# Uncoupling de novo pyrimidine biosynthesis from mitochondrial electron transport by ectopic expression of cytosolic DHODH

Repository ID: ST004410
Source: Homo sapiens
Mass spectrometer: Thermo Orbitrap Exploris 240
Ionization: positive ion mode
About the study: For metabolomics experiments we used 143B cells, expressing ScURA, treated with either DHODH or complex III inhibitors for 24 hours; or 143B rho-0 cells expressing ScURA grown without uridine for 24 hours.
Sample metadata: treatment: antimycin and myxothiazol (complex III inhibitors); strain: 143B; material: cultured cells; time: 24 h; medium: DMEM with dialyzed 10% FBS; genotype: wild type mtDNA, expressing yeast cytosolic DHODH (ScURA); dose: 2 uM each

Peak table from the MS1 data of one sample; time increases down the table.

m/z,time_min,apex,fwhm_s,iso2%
616.178,7.49,1.6e5,5,-
253.216,7.49,9.6e4,14,-
308.077,7.49,8.6e4,6,-
110.027,7.49,6.9e4,7,-
429.107,7.49,6.3e4,8,-
152.032,7.50,3.8e5,12,-
655.155,7.50,9.6e4,6,-
130.043,7.50,7.9e4,5,-
185.032,7.52,3.2e5,18,-
315.127,7.53,2.6e5,13,-
147.054,7.53,2.0e5,7,-
380.301,7.53,1.5e5,37,-
246.181,7.53,1.4e5,8,-
469.071,7.53,1.3e5,12,-
477.162,7.53,1.2e5,7,-
146.165,7.55,7.2e5,55,-
151.048,7.55,4.2e5,13,-
147.060,7.55,2.9e5,7,-
75.032,7.55,1.3e5,16,-
147.100,7.56,6.1e5,6,-
269.211,7.56,2.7e5,14,-
84.044,7.56,2.2e5,5,-
147.047,7.56,2.2e5,14,-
130.044,7.56,2.0e5,15,-
171.076,7.58,9.3e5,15,-
244.023,7.58,4.7e5,11,-
585.284,7.58,3.4e5,5,-
230.113,7.58,2.2e5,6,-
130.159,7.58,2.0e5,8,-
371.047,7.58,1.2e5,9,-
80.050,7.60,2.7e5,11,-
114.091,7.60,2.7e5,13,-
85.052,7.60,1.3e5,14,-
240.152,7.60,1.0e5,10,-
349.065,7.61,8.1e5,7,-
495.134,7.61,6.7e5,8,30
226.925,7.61,4.4e5,13,-
351.061,7.61,3.2e5,7,-
155.154,7.61,2.0e5,20,-
272.258,7.61,1.6e5,17,-
510.080,7.63,2.1e5,16,-
240.144,7.63,1.9e5,34,-
73.902,7.63,1.3e5,13,-
73.791,7.64,6.0e5,11,-
246.018,7.64,2.2e5,8,-
89.060,7.64,1.1e5,19,-
131.047,7.66,7.3e5,12,-
333.064,7.66,4.2e5,17,-
225.054,7.66,3.5e5,9,-
85.028,7.66,1.9e5,13,-
666.121,7.67,8.0e5,9,-
542.069,7.67,2.5e5,10,-
99.055,7.67,1.2e5,15,-
103.087,7.67,1.1e5,11,-
454.160,7.69,3.4e5,18,-
77.023,7.69,2.9e5,6,-
428.037,7.69,1.6e5,12,-
286.151,7.69,1.5e5,9,-
311.099,7.69,1.5e5,12,-
366.006,7.69,1.2e5,13,-
298.956,7.70,1.6e5,14,-
371.315,7.72,1.5e5,19,-
245.059,7.72,1.1e5,12,-
144.982,7.74,4.3e5,8,-
86.096,7.74,2.3e5,7,-
146.081,7.74,1.4e5,16,-
131.056,7.74,1.3e5,10,-
199.180,7.74,1.1e5,12,-
128.071,7.74,1.0e5,7,-
163.133,7.74,9.7e4,5,-
133.086,7.74,7.8e4,11,-
184.067,7.75,1.1e6,8,-
308.101,7.75,6.6e5,12,-
233.059,7.75,5.3e5,8,-
76.021,7.75,3.9e5,12,-
77.023,7.75,3.8e5,9,-
244.166,7.75,3.6e5,13,-
289.049,7.75,3.0e5,14,-
184.064,7.75,2.5e5,4,-
638.160,7.75,2.4e5,12,-
659.138,7.75,1.8e5,9,-
671.095,7.75,1.5e5,8,-
162.022,7.75,1.5e5,9,-
304.161,7.75,9.7e4,8,-
68.353,7.77,1.9e5,9,-
291.064,7.77,1.6e5,11,-
158.165,7.77,1.2e5,9,-
493.163,7.77,1.1e5,8,-
309.089,7.78,9.4e5,12,-
179.048,7.78,7.3e5,12,-
798.241,7.78,5.0e5,8,-
98.984,7.78,1.7e5,8,-
386.068,7.78,1.6e5,10,-
298.097,7.78,1.6e5,12,-
100.112,7.78,1.3e5,16,-
239.200,7.78,1.1e5,5,-
360.150,7.78,1.1e5,10,-
153.091,7.78,6.2e4,9,-
306.075,7.80,3.6e5,14,-
364.011,7.80,2.2e5,11,-
183.160,7.80,1.9e5,16,-
72.081,7.80,1.7e5,22,-
116.071,7.80,1.4e5,16,-
228.196,7.80,1.1e5,10,-
130.086,7.80,1.1e5,11,-
515.134,7.80,9.6e4,7,-
272.172,7.81,2.9e5,12,-
212.053,7.81,2.6e5,8,-
214.099,7.81,1.7e5,13,-
396.332,7.81,1.4e5,18,-
551.124,7.81,1.4e5,12,-
217.107,7.81,9.2e4,9,-
177.033,7.83,1.8e5,15,-
144.066,7.83,1.8e5,10,-
233.077,7.83,1.7e5,7,-
241.216,7.83,1.4e5,9,-
541.161,7.83,1.4e5,8,-
184.092,7.83,1.3e5,5,-
87.044,7.84,8.6e5,9,-
148.056,7.84,6.7e5,8,-
331.076,7.84,5.7e5,17,-
133.061,7.84,3.5e5,7,-
148.055,7.84,3.3e5,13,-
820.223,7.84,2.1e5,9,-
352.055,7.84,2.0e5,6,-
191.110,7.84,1.4e5,5,-
97.040,7.84,8.2e4,6,-
86.060,7.86,8.5e5,9,-
346.047,7.86,4.3e5,13,-
523.147,7.86,3.8e5,7,-
269.211,7.86,2.0e5,28,-
329.005,7.86,1.9e5,15,-
210.134,7.86,1.3e5,12,-
286.238,7.86,9.8e4,8,-
332.069,7.88,3.0e5,29,-
395.119,7.88,2.6e5,9,-
192.024,7.88,9.7e4,5,-
148.073,7.89,5.8e5,5,-
234.077,7.89,3.3e5,10,-
101.060,7.89,2.5e5,9,-
545.129,7.89,2.0e5,6,-
359.148,7.89,1.9e5,7,-
333.177,7.89,1.9e5,7,-
511.064,7.89,1.4e5,7,-
547.077,7.89,1.4e5,6,-
238.045,7.91,4.3e5,6,-
226.925,7.91,3.0e5,6,-
331.126,7.91,2.3e5,6,-
329.193,7.91,1.7e5,6,-
100.077,7.91,1.0e5,6,-
226.038,7.91,1.0e5,4,-
351.033,7.92,4.2e5,7,-
336.274,7.92,1.8e5,10,-
247.002,7.92,1.7e5,7,-
535.121,7.92,1.7e5,6,-
227.200,7.92,1.6e5,5,-
421.111,7.94,5.8e5,6,-
353.109,7.94,5.4e5,11,-
245.007,7.94,3.2e5,10,-
198.052,7.94,3.1e5,8,-
131.034,7.94,3.0e5,6,-
268.139,7.94,1.7e5,34,-
98.984,7.95,5.7e5,7,-
367.121,7.95,5.5e5,14,-
263.050,7.95,3.4e5,30,-
352.124,7.95,2.3e5,6,-
534.100,7.95,2.0e5,6,-
91.785,7.97,4.8e5,10,-
696.206,7.97,3.0e5,15,-
148.052,7.97,1.5e5,8,-
397.166,7.98,1.9e5,15,-
60.081,7.98,1.9e5,14,-
86.096,8.00,1.0e6,12,-
98.984,8.00,7.3e5,6,-
88.039,8.00,4.6e5,10,-
395.099,8.00,4.2e5,7,-
367.115,8.00,3.0e5,4,-
120.102,8.00,1.7e5,8,-
175.096,8.00,1.7e5,20,-
371.316,8.00,1.5e5,17,-
572.188,8.01,1.0e6,7,-
561.196,8.01,8.1e5,6,-
208.170,8.01,3.6e5,403,-
168.123,8.01,2.1e5,22,-
63.092,8.01,1.9e5,10,-
195.123,8.03,9.3e5,423,-
396.165,8.03,8.8e5,14,-
91.785,8.03,7.2e5,8,-
226.926,8.03,5.4e5,15,-
480.655,8.03,4.2e5,8,-
486.632,8.03,3.8e5,7,-
714.739,8.03,2.9e5,5,-
641.739,8.03,2.8e5,6,-
386.113,8.03,2.7e5,9,-
187.126,8.03,2.4e5,920,-
60.081,8.03,1.2e5,7,-
184.056,8.05,9.8e5,11,-
61.134,8.05,2.9e5,5,-
733.271,8.05,2.5e5,6,-
405.095,8.05,2.3e5,11,-
350.290,8.05,2.1e5,15,-
183.161,8.05,1.8e5,19,-
80.974,8.05,1.2e5,12,-
297.588,8.06,8.1e5,7,-
60.044,8.06,6.7e5,7,-
841.869,8.06,6.7e5,6,-
207.059,8.06,3.7e5,11,-
397.157,8.06,3.0e5,12,-
592.161,8.06,3.0e5,6,-
390.103,8.06,2.4e5,5,-
389.623,8.06,2.4e5,7,-
171.149,8.08,7.5e5,438,-
377.151,8.09,7.2e5,16,-
367.115,8.09,2.6e5,5,-
328.197,8.09,2.4e5,378,-
560.217,8.09,2.1e5,7,-
158.165,8.09,1.6e5,15,-
98.984,8.11,3.3e5,6,-
199.180,8.11,1.6e5,219,-
400.112,8.11,1.5e5,4,-
378.285,8.11,1.3e5,6,-
222.029,8.12,4.8e5,19,-
456.201,8.12,3.0e5,6,-
284.033,8.12,2.2e5,6,-
345.106,8.12,1.7e5,6,-
344.228,8.12,1.5e5,20,-
473.139,8.12,1.4e5,7,-
304.032,8.12,1.3e5,6,-
479.117,8.12,1.2e5,6,-
331.002,8.12,1.0e5,6,-
381.103,8.14,4.0e5,6,-
162.076,8.14,3.9e5,11,-
118.061,8.14,2.4e5,10,-
219.097,8.14,1.4e5,6,-
184.063,8.15,6.5e5,5,-
417.143,8.15,2.7e5,9,-
246.156,8.15,2.7e5,9,-
272.258,8.15,1.5e5,27,-
834.216,8.15,1.2e5,8,-
423.183,8.15,9.5e4,11,-
365.112,8.15,7.2e4,7,-
117.066,8.15,6.3e4,38,-
330.073,8.17,8.9e5,14,-
120.066,8.17,7.3e5,8,-
358.164,8.17,3.8e5,6,-
274.069,8.17,2.7e5,10,-
375.090,8.17,1.6e5,8,-
172.153,8.17,9.3e4,374,-
236.073,8.17,7.2e4,7,-
241.155,8.19,4.1e5,49,-
169.058,8.19,3.8e5,6,-
250.051,8.19,2.8e5,9,-
212.088,8.19,2.5e5,14,-
176.103,8.19,2.4e5,8,-
147.073,8.19,1.8e5,6,-
184.097,8.19,1.8e5,5,-
156.991,8.19,1.7e5,43,-
548.172,8.19,1.7e5,8,-
148.057,8.19,1.1e5,7,-
168.069,8.19,1.0e5,11,-
216.066,8.19,9.6e4,11,-
240.171,8.19,9.5e4,13,-
89.107,8.19,9.2e4,13,-
95.060,8.19,8.4e4,36,-
248.161,8.19,7.5e4,7,-
126.137,8.19,7.2e4,12,-
158.986,8.19,6.9e4,6,-
72.081,8.20,1.9e5,16,-
228.037,8.20,1.2e5,10,-
485.130,8.20,1.1e5,7,-
249.108,8.20,1.0e5,7,-
275.053,8.20,1.0e5,7,-
159.076,8.20,9.6e4,8,-
813.137,8.22,2.0e5,12,-
568.185,8.22,1.6e5,14,-
352.055,8.22,1.2e5,10,-
416.112,8.22,1.1e5,15,-
112.087,8.22,1.1e5,35,-
340.028,8.22,8.9e4,16,-
507.112,8.22,8.2e4,6,-
346.047,8.22,8.0e4,9,-
359.149,8.22,7.1e4,6,-
791.155,8.23,2.5e5,15,-
192.024,8.23,1.9e5,9,-
348.071,8.23,1.5e5,11,-
285.119,8.23,1.5e5,9,-
755.143,8.25,1.6e5,17,-
324.046,8.25,1.1e5,12,-
269.248,8.25,9.3e4,40,-
829.915,8.25,8.9e4,18,-
582.211,8.25,7.9e4,8,-
576.194,8.25,7.3e4,10,-
378.069,8.26,2.5e5,9,-
276.167,8.26,1.3e5,9,-
381.080,8.26,1.2e5,15,-
774.701,8.26,8.8e4,5,-
198.953,8.26,8.2e4,9,-
293.084,8.26,7.6e4,6,-
418.205,8.26,6.2e4,6,-
893.600,8.28,1.3e5,6,-
893.368,8.28,1.2e5,12,-
315.159,8.28,1.1e5,14,-
336.140,8.28,1.0e5,10,-
610.233,8.28,8.2e4,6,-
355.012,8.28,6.6e4,6,-
255.196,8.28,6.1e4,6,-
130.159,8.29,1.5e5,372,-
147.079,8.29,1.4e5,4,-
400.051,8.29,7.2e4,7,-
358.122,8.29,6.1e4,7,-
365.106,8.31,7.9e5,14,-
250.094,8.31,5.1e5,9,-
195.003,8.31,2.3e5,9,-
302.064,8.31,1.6e5,18,-
216.985,8.31,1.5e5,10,-
306.076,8.31,1.2e5,42,-
490.177,8.32,1.9e5,13,-
442.186,8.32,1.4e5,9,-
74.024,8.32,7.6e4,12,-
320.079,8.32,6.4e4,5,-
173.021,8.34,5.8e5,10,-
298.097,8.34,4.2e5,15,-
489.115,8.34,3.7e5,9,-
67.566,8.34,3.0e5,5,-
837.031,8.34,1.6e5,6,-
893.676,8.34,1.0e5,11,-
802.085,8.34,8.8e4,7,-
315.080,8.34,8.7e4,7,-
714.811,8.34,6.7e4,10,-
432.280,8.34,6.2e4,16,-
186.078,8.35,3.9e5,3,-
179.091,8.35,1.6e5,379,-
834.138,8.35,1.6e5,4,-
893.524,8.35,1.2e5,9,-
178.009,8.35,1.2e5,9,-
893.753,8.35,1.0e5,8,-
171.138,8.35,6.6e4,366,-
776.878,8.37,2.8e5,19,-
232.986,8.37,1.5e5,11,-
116.034,8.37,1.5e5,10,-
780.103,8.37,9.8e4,8,-
380.301,8.37,9.7e4,377,-
323.002,8.37,7.9e4,6,-
275.135,8.37,7.5e4,7,-
239.201,8.37,7.2e4,164,-
354.123,8.37,6.3e4,7,-
120.066,8.39,6.9e5,34,-
184.069,8.39,5.5e5,8,-
230.991,8.39,2.8e5,14,-
205.082,8.39,2.6e5,13,-
343.124,8.39,2.3e5,21,-
187.001,8.39,2.2e5,11,-
212.089,8.39,1.7e5,17,-
742.130,8.39,1.2e5,9,-
306.059,8.39,8.9e4,7,-
139.018,8.39,6.3e4,17,-
448.166,8.39,6.2e4,4,-
229.143,8.39,6.1e4,9,-
228.028,8.39,6.1e4,12,-
841.952,8.40,1.1e6,28,-
652.053,8.40,4.4e5,26,-
88.039,8.40,2.7e5,14,-
446.187,8.40,1.1e5,7,-
307.991,8.40,1.0e5,12,-
293.098,8.40,1.0e5,11,-
188.997,8.40,9.6e4,15,-
70.008,8.40,8.8e4,20,-
349.018,8.40,7.0e4,7,-
842.035,8.42,7.9e5,18,-
841.534,8.42,4.0e5,11,-
777.418,8.42,2.6e5,15,-
842.286,8.42,2.2e5,9,-
476.161,8.42,2.1e5,9,-
325.113,8.42,1.4e5,20,-
797.046,8.42,1.1e5,11,-
426.992,8.42,1.0e5,22,-
391.284,8.42,9.9e4,27,-
331.202,8.42,8.3e4,41,-
713.132,8.42,7.8e4,18,-
163.060,8.42,7.7e4,15,-
784.053,8.42,7.6e4,23,-
336.181,8.42,7.1e4,21,-
741.127,8.43,4.7e5,10,-
213.095,8.43,2.1e5,24,-
870.038,8.43,1.8e5,16,-
842.370,8.43,1.6e5,15,-
870.609,8.43,1.0e5,7,-
73.028,8.43,7.6e4,32,-
841.367,8.43,7.4e4,9,-
182.081,8.43,6.6e4,22,-
777.264,8.45,5.1e5,10,-
240.143,8.45,2.0e5,151,-
284.053,8.45,1.7e5,19,-
325.043,8.45,1.6e5,12,-
608.115,8.45,1.1e5,12,-
834.370,8.45,9.9e4,20,-
646.045,8.45,9.5e4,20,-
365.207,8.45,6.8e4,23,-
119.070,8.45,6.1e4,61,-
841.785,8.46,9.8e5,21,-
